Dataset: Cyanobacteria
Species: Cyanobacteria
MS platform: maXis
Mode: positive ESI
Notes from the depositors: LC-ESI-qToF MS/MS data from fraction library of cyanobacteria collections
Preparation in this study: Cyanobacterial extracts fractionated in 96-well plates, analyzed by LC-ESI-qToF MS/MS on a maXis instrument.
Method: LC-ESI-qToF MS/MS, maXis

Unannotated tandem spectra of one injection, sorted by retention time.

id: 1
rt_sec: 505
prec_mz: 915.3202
m_z: [875.5253,874.5217,911.5266,912.5382,600.2947,439.2832,215.1763,273.2174,913.5174,274.2186,494.5535,643.2773,912.4910,610.2515,646.2950,883.4822,275.2292,153.1320,448.2506,877.5469,226.9464,643.3543,897.5402,306.0712,559.3046,709.4293,582.2632,911.0453]
ab: [10000,7020,6844,5176,4940,4820,4700,4580,4580,4524,4464,4284,4104,4048,3988,3988,3928,3570,3570,3452,3392,3332,3332,3272,3272,3214,3154,3154]

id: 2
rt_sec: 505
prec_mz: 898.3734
m_z: [273.2212,894.5302,895.5294,331.0816,507.2713,251.0889,879.5434,219.0699,425.2643,441.2613,896.5085,274.2217,276.2344,332.0822,255.2096,317.0688,543.2756,854.5591,588.2986,573.2839,275.2332,606.3096,883.4915,560.2731,187.1505,257.2227,605.3032,390.1223]
ab: [10000,8276,6372,5972,5603,5420,4541,3955,3882,3699,3332,3186,3113,3076,2783,2783,2746,2746,2710,2637,2600,2600,2527,2454,2417,2417,2417,2270]

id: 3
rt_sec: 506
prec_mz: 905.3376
m_z: [903.4902,861.5250,255.2089,901.4999,453.2567,315.0466,862.5125,432.8278,631.2769,590.2766,903.5538,231.1054,481.2874,507.2606,633.3398,902.5083,313.0448,633.2980,183.1236,464.2497,445.2771,866.5165,869.4711,681.4675,422.2787,505.2379,541.2531,629.2552]
ab: [10000,8778,8051,4938,4513,4451,4389,4146,4087,3902,3844,3720,3720,3720,3538,3538,3476,3415,3354,3293,3233,3171,3171,3111,2987,2987,2987,2987]

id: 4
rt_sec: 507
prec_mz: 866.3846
m_z: [864.5393,592.3237,590.3075,593.3300,273.2172,316.0768,591.3147,300.0817,548.2933,427.2833,574.3090,572.2980,849.5318,575.3237,442.2679,594.3325,863.5059,274.0686,226.9497,298.0688,318.0931,850.5250,428.2878,532.3030,425.2689,550.3157,557.3124,257.2270]
ab: [10000,8812,5044,4442,3409,3399,3191,2999,2114,2052,1992,1792,1539,1435,1313,1313,1226,1199,1069,1069,1044,1044,1035,1026,1008,1008,1008,974]

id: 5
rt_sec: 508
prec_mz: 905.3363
m_z: [903.5038,273.2213,454.2543,863.5824,901.4866,590.2995,861.5440,631.2885,903.5702,634.8795,819.5014,635.3380,887.4741,199.1474,417.2246,247.1000,226.9594,866.5636,902.5110,109.1054,154.0522,375.2313,315.1438,752.4360,437.2820,185.1274,200.9514,340.2524]
ab: [10000,6473,6473,5639,5576,4934,4679,4549,4357,4165,3973,3844,3781,3717,3654,3589,3460,3460,3460,3333,3333,3333,3268,3268,3205,3076,3076,3076]

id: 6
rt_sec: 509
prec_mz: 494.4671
m_z: [273.2296,226.9497,427.1352,274.0594,491.3087,473.7594,469.2659,476.2227,271.3152,434.2378,270.3138,492.8087,339.1232,377.6523,453.7156,470.2664,120.0828,392.9821,448.7576,451.2311,189.0959,429.9898,460.7274,461.2177,447.2078,460.2321,417.2534,278.2322]
ab: [10000,6451,5322,5080,5000,4759,4594,4594,4514,4273,4192,4192,4112,4112,4112,4112,3951,3951,3951,3951,3871,3871,3871,3871,3790,3790,3710,3547]

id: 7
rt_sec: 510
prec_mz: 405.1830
m_z: [153.0163,387.2504,154.0195,237.2204,169.0454,253.2493,238.2260,388.2607,403.1963,127.0379,97.1068,389.2491,251.0471,171.0824]
ab: [10000,2101,1273,1099,660,649,552,419,348,342,332,317,312,307]

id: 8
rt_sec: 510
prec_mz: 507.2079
m_z: [487.2930,457.2608,467.7404,451.7292,350.2343,145.0976,159.1149,171.1058,399.2583,405.8936,105.0672,478.2518,168.0741,278.0293,176.0367,477.2080,238.1277,255.2323,305.2159,234.0736,298.9838,348.1446,443.2268,475.1542,485.7437,486.2437,175.1429,273.2228]
ab: [10000,8610,8481,7595,7214,7091,7091,7091,7091,7091,6839,6839,6457,6457,6328,6328,6076,6076,6076,5950,5824,5824,5824,5824,5824,5824,5698,5698]

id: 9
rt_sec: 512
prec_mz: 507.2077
m_z: [465.7837,273.2307,480.2682,159.1161,444.2321,505.2892,456.2267,310.1401,499.8332,174.0777,441.7319,463.7633,486.7565,257.8900,463.1336,471.7634,258.2256,288.9180,398.8840,477.1899,494.7569,188.0979,256.2534,257.2609,316.7877,411.2704,454.1974,505.3259]
ab: [10000,9295,9155,9015,8170,7890,7185,6900,6760,6620,6620,6340,6340,6200,6200,6200,6055,6055,6055,6055,6055,5915,5775,5775,5775,5775,5775,5775]

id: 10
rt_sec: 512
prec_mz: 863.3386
m_z: [590.3033,591.3104,861.4880,548.3008,273.2216,401.2654,255.2097,425.2651,861.5613,259.2371,399.1782,159.0835,552.3476,143.0363,205.0389,428.2901,441.3055,187.1467,554.2525,178.1362,301.1203,571.2466,318.1184,409.2673,441.1675,593.2679,776.2534,159.1098]
ab: [10000,4600,4202,2642,1901,1674,1578,1483,1216,1179,1179,1160,1160,1122,1046,1027,1027,1008,989,970,970,950,931,931,931,931,931,912]

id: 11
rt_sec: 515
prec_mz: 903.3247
m_z: [901.4761,901.5291,859.4926,863.4994,273.2174,495.3450,900.5504,435.3240,543.2705,585.2631,631.3075,864.5665,889.5102,437.2650,121.1031,582.3517,885.5032,680.3416,197.1725,886.5825,356.9015,430.9147,854.5809,287.0461,900.4689,255.2101,257.2278,475.2930]
ab: [10000,9764,7165,6536,6380,5907,5827,5511,5511,5511,5118,5038,4802,4646,4489,4329,4329,4251,4173,4173,4095,4015,4015,3937,3937,3859,3859,3859]

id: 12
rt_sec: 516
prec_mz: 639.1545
m_z: [466.2401,451.2050,493.2588,521.2504,566.2432,494.2681,565.2485,581.2400,537.2394,538.2591,492.2168,504.2462,595.2907,582.2585,222.1676,621.2523,637.2941,158.9725,625.2399,460.8507,362.9492,309.1534,613.7501,508.2067,251.0946,600.8978,503.2398,561.2037]
ab: [10000,9243,7836,7836,6785,6435,6435,6201,6140,5907,5790,5617,4680,4444,3918,3860,3685,3568,3568,3509,3451,3217,3159,3100,3042,3042,2984,2925]

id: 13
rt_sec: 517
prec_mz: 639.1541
m_z: [565.2389,521.2530,494.2664,523.2363,452.2135,537.2409,538.2491,493.2507,566.2513,621.2681,539.2629,622.2843,492.2223,510.2113,489.2220,466.2345,548.2255,634.9493,503.2368,495.3023,567.2424,595.2868,495.2658,478.2258,522.2440,604.3853,465.2242,475.2520]
ab: [10000,7760,6796,6140,5177,5086,4912,4473,4299,3595,3552,3552,3290,3113,3070,2939,2851,2762,2631,2588,2588,2588,2543,2456,2456,2412,2368,2325]

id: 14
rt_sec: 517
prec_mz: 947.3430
m_z: [945.5068,903.5024,905.5119,273.2201,907.5306,904.5157,859.5107,885.4929,860.5120,251.1039,775.4290,881.4908,268.1259,861.5049,165.1232,377.0796,871.4626,451.2304,493.2939,628.2783,674.3120,455.2590,471.3105,466.2957,899.4866,933.5176,123.0797,379.1302]
ab: [10000,8845,5285,3978,3872,3612,3560,3560,3298,3088,3088,2982,2880,2880,2775,2775,2775,2618,2618,2512,2512,2460,2460,2408,2408,2408,2355,2355]

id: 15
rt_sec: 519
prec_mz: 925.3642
m_z: [633.3035,651.3145,907.5305,273.2192,605.3059,908.5359,652.3226,879.5394,634.3087,615.2893,285.0396,359.0742,606.3095,355.2216,909.5469,559.2693,922.0076,923.0107,361.0903,531.2812,635.3105,313.0331,921.5101,922.5278,587.2653,569.2488,497.2797,287.0549]
ab: [10000,7235,5439,4844,4413,3715,3699,3194,3121,2971,2927,2823,2779,2646,2436,2273,2185,2036,1946,1843,1754,1724,1724,1664,1620,1545,1457,1442]

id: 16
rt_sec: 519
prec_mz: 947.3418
m_z: [903.5074,905.5103,904.5074,944.5776,671.2894,159.1165,521.3020,447.2496,945.5408,553.2471,273.2172,945.4949,889.4888,566.2495,932.5330,357.1349,617.2750,901.5228,449.3180,522.6133,164.0078,438.7562,944.5067,327.2285,524.5964,860.5123,912.5372,285.0776]
ab: [10000,8484,7932,7515,7450,6898,6481,5795,5586,5447,5308,4622,4277,4207,4207,3862,3862,3656,3517,3517,3449,3380,3380,3310,3310,3310,3310,3241]

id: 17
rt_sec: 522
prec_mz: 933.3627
m_z: [931.5325,929.5156,889.5421,273.2215,930.5178,919.5717,571.2620,447.2527,897.5563,867.5294,490.2463,561.3325,471.2126,161.1312,246.9880,486.3067,374.0999,505.2239,883.4874,889.5248,158.9588,601.2116,782.5232,463.1400,613.2983,256.2227,472.3190,494.2919]
ab: [10000,4448,3344,2831,2831,2573,2500,2462,2132,1986,1912,1912,1875,1838,1838,1838,1801,1801,1801,1801,1765,1765,1765,1727,1727,1655,1655,1655]

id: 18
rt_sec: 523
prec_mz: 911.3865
m_z: [907.5256,908.5361,909.5474,273.2198,893.5505,345.0943,274.2225,620.3280,363.1030,834.4914,299.0522,191.0719,571.2687,265.1082,508.2733,285.0351,555.2735,257.2262,619.3155,844.4886,271.2021,346.0941,573.2872,425.2655,551.2307,315.0468,894.5637,275.2334]
ab: [10000,9274,6541,5417,3457,2509,2030,1975,1879,1851,1700,1605,1564,1440,1344,1331,1317,1289,1289,1289,1276,1234,1221,1179,1139,1125,1111,1097]

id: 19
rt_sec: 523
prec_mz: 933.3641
m_z: [929.5136,930.5178,931.5213,891.5129,883.4811,655.2894,903.5020,439.2790,273.2188,588.2640,912.4897,463.2475,609.2468,610.2452,873.4780,884.4807,885.7546,892.5266,833.5515,885.4863,656.2902,562.3060,856.5086,911.5055,929.6885,890.5721,451.2542,563.3416]
ab: [10000,7913,4599,1464,1188,1078,913,880,836,814,803,792,792,759,759,726,715,660,649,638,627,616,616,605,605,594,572,572]

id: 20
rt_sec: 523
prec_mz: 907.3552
m_z: [273.2191,274.2203,587.2611,843.4789,559.2601,561.2875,425.2670,588.2693,255.2091,317.0661,571.2669,275.2375,507.2711,345.0949,893.5511,257.2275,301.0683,337.1107,199.1447,903.5311,573.2839,844.4915,197.0750,365.0945,265.1030,285.0385,541.2532,590.2836]
ab: [10000,5520,5228,4503,3630,3364,3269,2832,2711,2517,2470,2445,2421,2397,2348,2251,2130,2105,2058,2033,1986,1961,1936,1936,1864,1864,1864,1840]

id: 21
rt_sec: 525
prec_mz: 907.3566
m_z: [273.2202,559.2633,589.2719,315.0480,587.2658,569.2524,274.2206,843.4756,570.2560,560.2714,285.0356,255.2091,572.2655,561.2775,571.2697,313.0283,844.4843,257.2221,833.4918,562.2831,297.0364,359.0775,845.4887,848.4778,834.4940,317.0561,588.2585,861.4947]
ab: [10000,4423,4423,4074,3629,3195,3072,3026,2664,2652,2398,2181,1964,1856,1844,1832,1760,1603,1519,1506,1422,1422,1422,1398,1386,1373,1350,1326]

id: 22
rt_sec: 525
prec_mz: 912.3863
m_z: [908.5337,909.5422,273.2198,910.5403,274.2234,619.3190,257.2222,425.2731,894.5602,571.2592,587.2658,507.2696,441.2634,570.2516,843.4987,299.0531,559.2779,266.1099,572.2750,447.2554,191.0680,862.4957,315.0449,147.1148,287.0547,255.2079,383.1039,575.2647]
ab: [10000,7759,6421,4194,3037,2893,2749,2659,2279,2134,2134,1935,1863,1863,1844,1699,1627,1609,1609,1592,1573,1573,1537,1465,1447,1428,1428,1428]

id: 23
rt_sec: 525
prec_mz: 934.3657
m_z: [930.5170,931.5227,929.5067,884.4761,932.5341,609.2526,883.4812,885.4799,610.2585,856.4955,891.5049,866.4534,204.0829,561.3149,657.2866,635.3201,909.5414,562.3304,553.2278,444.2495,802.0107,506.2737,859.4529,907.5318,495.3242,234.1405,259.0964,201.1797]
ab: [10000,7437,3152,2350,2318,1272,1004,930,865,844,844,759,737,726,726,716,695,641,609,598,598,577,577,577,566,555,555,545]

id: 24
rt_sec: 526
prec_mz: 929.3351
m_z: [883.4750,884.4767,911.5724,927.5182,926.5405,609.2444,927.5527,885.4816,925.5234,273.2217,265.1143,655.2806,187.1486,901.5081,617.2701,912.5529,843.4739,620.3539,439.2858,865.4548,886.5193,888.5012,163.1488,610.2423,562.3076,913.5009,925.6611,425.2712]
ab: [10000,9970,5170,5114,4453,4339,3965,3792,3618,3218,2729,2614,2442,2355,2327,2298,2270,2241,2126,2126,2126,2126,2098,2011,1924,1839,1839,1781]

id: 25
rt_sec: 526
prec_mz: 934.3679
m_z: [930.5183,931.5175,932.5225,929.5214,885.4749,610.2428,561.3138,891.5395,931.7093,273.2184,884.4750,466.5357,609.2401,657.2912,147.1157,889.5096,248.1051,611.2698,828.8871,892.5274,913.5435,316.2858,871.4810,858.5360,635.3008,197.9754,451.2392,509.2471]
ab: [10000,7279,4200,2900,2680,1960,1700,1660,1640,1621,1440,1280,1280,1260,1200,1200,1160,1140,1120,1120,1120,1100,1100,1020,1000,980,980,980]

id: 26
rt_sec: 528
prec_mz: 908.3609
m_z: [904.5009,905.5073,273.2205,265.1049,861.5103,257.2256,559.2717,589.2687,345.0933,573.2867,906.5235,425.2758,315.0419,163.1428,620.3375,586.2875,285.0391,871.5084,219.0589,834.5036,591.2878,274.2282,593.3406,619.3209,843.4893,471.3085,571.2823,199.1503]
ab: [10000,6836,4990,3379,2732,2651,2515,2377,2299,2299,2102,1925,1631,1552,1552,1532,1512,1434,1415,1415,1376,1296,1296,1277,1277,1257,1257,1238]

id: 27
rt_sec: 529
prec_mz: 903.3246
m_z: [859.5117,860.5233,585.2798,861.5253,586.2883,439.2488,901.5031,900.5042,201.1322,428.1353,531.2770,831.4783,864.4899,447.2474,900.5629,588.2858,191.1923,559.2643,885.5185,901.5540,245.2335,587.2837,231.1819,629.3105,899.5425,461.1890,565.3605,899.4686]
ab: [10000,6116,4628,3940,3497,2809,2727,2671,2204,2204,2204,1983,1927,1900,1900,1708,1653,1598,1598,1598,1570,1570,1515,1515,1515,1487,1487,1460]

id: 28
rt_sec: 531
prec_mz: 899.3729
m_z: [273.2191,274.2251,275.2352,631.2914,884.5467,881.5164,883.5408,563.2639,880.5454,609.2999,897.5291,435.2792,884.4704,885.5483,245.2147,896.5125,518.2949,429.2584,347.1917,215.1186,333.2531,152.0682,502.2935,593.3184,177.1211,145.0284,203.0301,604.2885]
ab: [10000,9902,8057,7769,7476,6992,6992,6895,6699,6602,6504,6309,6309,6118,6021,6021,5923,5728,5630,5435,5435,5342,5342,5342,5244,5146,5146,5146]

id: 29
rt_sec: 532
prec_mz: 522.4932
m_z: [470.2363,470.7424,273.2218,151.0075,520.5770,424.2078,257.2297,291.1163,432.7460,270.3332,461.2444,143.0391,224.0670,403.7521,479.7495,480.7664,412.2607,448.2643,498.3275,397.2217,189.1615,347.4139,469.7398,470.3611,491.7708,175.1457,189.0547,246.0534]
ab: [10000,7381,6889,6233,5165,5000,4754,4754,4754,4674,4674,4508,4508,4508,4428,4428,4263,4263,4182,4101,4017,4017,4017,4017,4017,3855,3855,3855]

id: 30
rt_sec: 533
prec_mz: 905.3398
m_z: [631.2821,505.2481,632.2892,861.5247,451.2405,423.2471,862.5268,435.2485,903.5063,902.4876,448.2495,885.5286,257.2199,273.2175,297.2177,452.2492,506.2561,226.9486,479.2369,161.0179,884.5357,436.2545,832.5095,335.0675,453.2521,634.2879,447.2437,865.5408]
ab: [10000,5690,3892,3464,2913,2563,2470,2376,1933,1732,1598,1436,1248,1208,1127,1087,1074,1060,1007,966,927,912,912,899,899,886,873,859]

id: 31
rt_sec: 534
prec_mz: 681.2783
m_z: [603.3831,527.3060,621.3795,223.1444,177.1261,147.0818,468.2949,497.3060,311.1590,191.0818,434.2555,528.3185,461.2308,553.2608,622.8537,646.3364,449.2728,466.5235,511.3135,604.3797,678.4695,227.1001,670.3361,280.2701,303.0956,529.3511,664.3837,325.1368]
ab: [10000,7500,6024,4615,4296,4166,3911,3846,3589,3334,3269,3269,3204,3204,3204,3204,3142,3142,3012,3012,3012,2949,2949,2885,2885,2885,2885,2820]

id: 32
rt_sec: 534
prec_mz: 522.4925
m_z: [470.7492,479.2512,447.2324,175.1245,479.7525,245.1333,471.2486,501.2586,112.9886,232.1051,270.3232,140.1150,452.2412,501.7711,520.7541,462.2655,333.1290,425.2231,500.2834,153.0560,173.0766,377.1569,169.0170,219.1291,470.2511,257.2135,301.2313,503.3233]
ab: [10000,9903,7141,6474,6377,6187,6187,5905,5428,5331,5238,5044,5044,5044,5044,4952,4855,4855,4855,4762,4762,4762,4572,4572,4572,4475,4475,4475]

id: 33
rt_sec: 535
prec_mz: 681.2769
m_z: [603.3725,663.4125,527.3088,604.3820,467.2907,678.4724,137.0932,296.2001,173.1406,333.1799,347.1838,249.1435,377.2149,350.8938,673.3741,311.1858,237.1278,605.4122,201.1347,273.1342,359.0287,428.2869,512.3182,530.3268,679.3929,527.2742,564.3002,499.7897]
ab: [10000,5671,5601,5176,5105,4820,4184,4114,3970,3757,3687,3616,3616,3544,3544,3474,3191,3191,3119,3119,3119,3119,3119,3119,3119,3048,3048,2978]

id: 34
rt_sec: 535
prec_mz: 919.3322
m_z: [635.2844,917.5223,916.4736,331.0369,915.5186,497.2862,681.4203,136.0955,135.0043,273.2185,898.5410,899.5198,875.5411,336.2086,478.2389,481.2549,301.0000,148.0100,187.1525,474.2267,587.2567,243.0970,447.2559,576.5659,594.8113,634.9044,226.9515,902.5384]
ab: [10000,8557,7203,6439,6269,5845,5594,5509,5424,5340,5170,5000,4915,4745,4576,4491,4321,4236,4236,4151,4151,4066,4066,4066,4066,4066,3983,3983]

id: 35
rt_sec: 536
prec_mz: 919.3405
m_z: [875.5303,917.4969,917.5483,876.5322,463.2494,505.2632,419.2509,161.1334,299.1631,887.5187,191.0380,314.0604,538.0350,465.2632,822.3751,346.1097,579.2594,884.5764,187.0166,309.1081,379.2546,423.2126,438.0565,369.2503,464.2746,529.2693,917.6224,324.2587]
ab: [10000,8268,7533,6135,5603,4533,4400,4267,4066,4066,3732,3534,3534,3466,3466,3333,3333,3333,3266,3266,3266,3200,3200,3132,3132,3132,3132,3067]

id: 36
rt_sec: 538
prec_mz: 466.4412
m_z: [464.3149,463.2529,191.0939,463.7819,463.2850,242.2801,411.2639,136.0052,329.8908,192.0792,312.1559,390.1984,188.1505,215.2500,439.2238,394.4707,223.1122,135.0624,135.1202,255.1535,435.2318,444.7750,460.2409,119.0842,466.4471,243.2898,181.9843,382.7039]
ab: [10000,1001,980,918,772,688,605,584,563,553,553,553,522,522,522,511,501,490,490,490,490,490,490,480,480,469,448,448]

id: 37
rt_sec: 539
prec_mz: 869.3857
m_z: [429.1771,593.1399,425.1412,851.2975,379.1535,377.1365,273.1432,426.1447,852.3003,423.1281,430.1799,594.1381,153.0088,441.1367,257.1495,442.1389,833.2938,411.1682,449.1406,428.1670,577.1438,256.1450,575.1304,135.0767,242.9896,395.1406,549.1638,274.1441]
ab: [10000,9445,7231,7204,7098,6226,5489,5330,5093,5013,4775,4197,4144,3906,3853,3748,3589,3536,3483,3219,3113,2877,2692,2612,2612,2401,2322,2295]

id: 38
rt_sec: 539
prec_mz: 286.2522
m_z: [284.2105,244.8141,228.7592,268.2186,228.1577,116.0709]
ab: [10000,717,688,629,542,512]

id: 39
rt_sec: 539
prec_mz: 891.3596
m_z: [889.2361,847.3069,848.3111,888.2299,855.2042,450.1445,887.1528,349.0368,419.1272,608.0918,888.3177,467.4016,849.3106,153.0105,471.1758,297.1378,172.9748,396.1251,577.1223,847.2381,185.0716,273.1392,484.1461,535.1801,189.1072,205.0775,424.1599,464.1371]
ab: [10000,9444,8881,7040,6642,6559,6401,5439,5361,5361,5041,4801,4561,4482,4399,4241,4160,4160,4160,4160,4080,4001,3841,3841,3760,3760,3760,3760]

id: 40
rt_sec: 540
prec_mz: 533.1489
m_z: [515.0906,500.0711,435.1270,515.1611,518.0702,447.0881,461.1018,133.0702,295.9750,517.0900,235.8363,514.1140,473.1038,421.0598,469.7172,331.0833,457.0896,461.1575,490.1334,522.1250,226.8793,477.0890,531.2242,255.0355,427.0686,456.1990,463.1732,506.6754]
ab: [10000,8560,7042,5520,5442,5360,5122,5041,5041,4480,4402,4161,4001,3920,3920,3842,3842,3842,3842,3842,3760,3760,3680,3521,3521,3521,3521,3521]

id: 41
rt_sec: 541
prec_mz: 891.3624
m_z: [889.2623,273.1424,449.1295,887.2600,847.2979,559.1502,447.1221,244.0520,119.0520,888.2559,803.3186,427.1768,450.1418,453.1743,467.1320,505.1807,685.1791,172.9695,588.1964,226.8913,480.0922,848.3050,161.0468,299.0738,318.1226,569.0840,455.1161,845.2570]
ab: [10000,8070,7835,6843,5144,4678,3858,3740,3566,3449,3332,3214,3157,3100,3100,3100,3100,3040,3040,2983,2983,2983,2923,2923,2923,2923,2865,2865]

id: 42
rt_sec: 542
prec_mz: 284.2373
m_z: [247.2398,153.1243,149.1325,265.2493,141.1656,282.1897,135.1186,163.1509,228.8645,282.2782,187.2130,203.0503,181.9362,159.8482,187.1912,125.0959,266.2591,268.2995,127.1148,247.2758,97.1004,239.1429,111.0787,157.1552,228.2237,265.2802,139.1162,195.1722]
ab: [10000,7601,7202,7041,5523,4720,4482,4482,4321,4321,4000,3920,3839,3762,3762,3681,3681,3681,3601,3601,3440,3440,3360,3360,3360,3360,3280,3280]

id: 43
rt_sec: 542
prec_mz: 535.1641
m_z: [506.2502,436.2421,447.2242,507.2767,533.2532,469.3572,201.1543,219.1563,500.2939,398.9258,519.3925,158.9675,469.2495,171.1116,226.9510,173.0771,214.1685,364.1339,483.7739,286.2992,420.2230,464.0870,468.7281,535.1677,365.0154,449.7959,516.8290,329.8406]
ab: [10000,7348,7348,6665,5978,5389,5193,5000,5000,4706,4706,4608,4608,4509,4509,4411,4411,4411,4411,4313,4313,4313,4313,4313,4215,4215,4215,4117]

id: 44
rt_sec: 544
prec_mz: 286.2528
m_z: [284.2928,142.1222,183.0652,268.2635,221.9369]
ab: [10000,1760,1573,1422,1348]

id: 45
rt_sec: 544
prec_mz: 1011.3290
m_z: [1009.5817,291.0524,973.9545,1007.5272,1009.5246,243.1287,809.4293,993.6012,379.2631,738.2917,471.2375,502.2272,539.2921,557.1492,588.8395,608.8418,641.2593,948.5809,605.8359,1008.5494,445.0818,717.4258,539.3245,513.2748,889.0458,944.9380,956.5276,1008.3702]
ab: [10000,9092,8908,8908,8908,8546,8184,8184,8000,8000,7816,7816,7816,7816,7816,7816,7816,7816,7638,7638,7454,7454,7276,7092,6908,6908,6908,6730]

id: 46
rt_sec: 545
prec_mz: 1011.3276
m_z: [681.4136,969.5118,257.2386,362.9296,1009.5087,428.8999,247.2027,329.1311,147.1226,561.3206,355.2302,643.3795,159.9757,175.1426,772.9420,945.5701,640.2924,677.4530,467.2107,467.2924,539.3174,816.6768,279.1017,523.3200,927.4426,929.5075,940.8463,991.5031]
ab: [10000,9013,8766,7902,7409,6298,5928,5805,5558,5558,5311,5311,5188,5188,5188,5188,5064,5064,4938,4938,4938,4938,4815,4815,4692,4692,4692,4692]

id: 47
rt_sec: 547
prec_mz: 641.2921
m_z: [639.3174,639.4044,549.2863,503.2391,197.1316,479.2433,263.1375,411.2650,638.3993,373.2131,279.1723,199.1496,221.1686,472.2838,447.2396,127.1387,196.1284,283.2018,505.2482,596.3319,150.1012,379.2455,594.2882,297.1898,308.1721,113.1067,216.1432,265.1976]
ab: [10000,5830,2476,1788,1224,1114,1100,1100,1086,1059,1018,880,880,880,867,853,853,853,825,825,812,812,812,798,784,770,770,770]

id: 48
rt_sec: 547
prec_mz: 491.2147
m_z: [449.2322,488.2454,471.7154,255.1777,474.1820,383.0018,240.2628,354.1768,241.1952,483.2404,288.9160,239.0553,242.2780,301.1407,476.3162,491.2079,177.0886,205.0843,207.1125,270.3159,327.1375,424.3416,448.2416,185.8856,488.4785,423.3456,427.2403,448.2922]
ab: [10000,9526,8571,8253,8097,7779,7617,7299,7143,7143,6825,6669,6669,6669,6669,6669,6507,6507,6507,6350,6350,6350,6032,5871,5871,5714,5714,5714]

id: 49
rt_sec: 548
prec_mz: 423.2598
m_z: [235.1004,275.1896,347.1833,421.2683,263.0637,335.1728,286.1734,137.0557,177.1683,420.2695,407.1850,185.1243,201.1570,274.1542,151.1050,405.2977,409.7386,287.1133,335.2347,403.2517,145.1061,341.2178,117.0665,288.9214,421.2291]
ab: [10000,8793,7883,7428,6974,6974,6822,6670,6670,6670,6519,6367,6367,6367,6216,6216,6216,5912,5761,5761,5455,5455,5303,4697,4697]

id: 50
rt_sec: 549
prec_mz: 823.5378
m_z: [423.3414,424.3459,425.3453,329.1384,560.9012,375.3193,805.3891,426.8668,273.2226,324.8961,419.1974,411.2262,336.1607,506.8242,347.2612,353.2006,371.1728,479.8932,800.2980,376.2566,389.2426,441.2932,516.0353,134.9995,466.5530,748.4827,257.1366,400.2883]
ab: [10000,2209,1021,449,449,423,423,414,405,405,405,396,387,387,378,378,378,378,378,370,370,370,361,352,352,352,343,343]

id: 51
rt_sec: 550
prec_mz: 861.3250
m_z: [425.2630,273.2173,466.5383,859.5026,471.2545,379.2601,397.2683,593.3048,549.2837,573.2825,293.1976,569.2527,149.1305,159.1156,371.2103,436.2672,683.4388,847.5089,858.5337,144.9827,226.9473,530.3040,299.2258,347.1060,520.3483,571.3365,808.4708,584.2695]
ab: [10000,4687,4022,3837,3579,3062,2879,2619,2509,2324,2289,2289,2140,2140,2140,2140,2140,2066,2066,1992,1992,1956,1919,1845,1845,1845,1845,1808]
